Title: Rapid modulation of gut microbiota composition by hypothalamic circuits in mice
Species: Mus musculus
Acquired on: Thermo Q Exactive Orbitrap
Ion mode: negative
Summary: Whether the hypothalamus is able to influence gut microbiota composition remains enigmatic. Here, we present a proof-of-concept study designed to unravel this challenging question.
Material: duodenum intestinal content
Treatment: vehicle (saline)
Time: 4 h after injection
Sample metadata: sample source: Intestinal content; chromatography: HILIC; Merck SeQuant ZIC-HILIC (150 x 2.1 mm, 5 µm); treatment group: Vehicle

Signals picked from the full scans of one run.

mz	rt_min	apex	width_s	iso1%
91.027	20.10	3.9e5	19	-
165.043	20.10	5.6e4	52	-
137.037	20.10	3.9e4	52	-
91.018	20.15	8.4e4	61	-
82.947	20.15	6.2e4	58	-
88.004	20.15	4.6e4	23	-
135.922	20.15	3.7e4	26	-
94.973	20.21	1.1e5	697	-
245.895	20.21	7.9e4	81	-
168.888	20.21	7.8e4	74	-
199.888	20.21	6.6e4	132	-
90.935	20.21	4.2e4	26	-
192.034	20.21	3.9e4	49	-
257.919	20.21	3.4e4	16	-
188.862	20.26	1.5e5	90	-
215.881	20.26	9.8e4	32	-
154.063	20.26	4.2e4	23	-
194.083	20.26	3.8e4	248	-
189.932	20.31	1.7e5	23	-
213.884	20.31	1.4e5	20	-
240.902	20.31	9.5e4	26	-
128.879	20.31	5.0e4	68	-
142.983	20.31	4.6e4	36	-
454.289	20.31	4.1e4	81	-
186.865	20.37	1.0e5	16	-
145.951	20.37	5.0e4	158	-
145.943	20.37	4.3e4	26	-
113.026	20.37	4.2e4	36	-
179.057	20.37	4.2e4	52	-
242.943	20.42	3.7e5	52	-
146.962	20.42	9.5e4	19	-
423.275	20.42	5.0e4	177	-
164.958	20.42	4.3e4	36	-
152.997	20.42	4.1e4	68	-
163.041	20.42	3.2e4	36	-
198.908	20.42	2.9e4	26	-
164.928	20.48	1.7e5	58	-
90.993	20.48	1.2e5	33	-
286.969	20.48	7.4e4	52	-
232.915	20.48	5.7e4	51	-
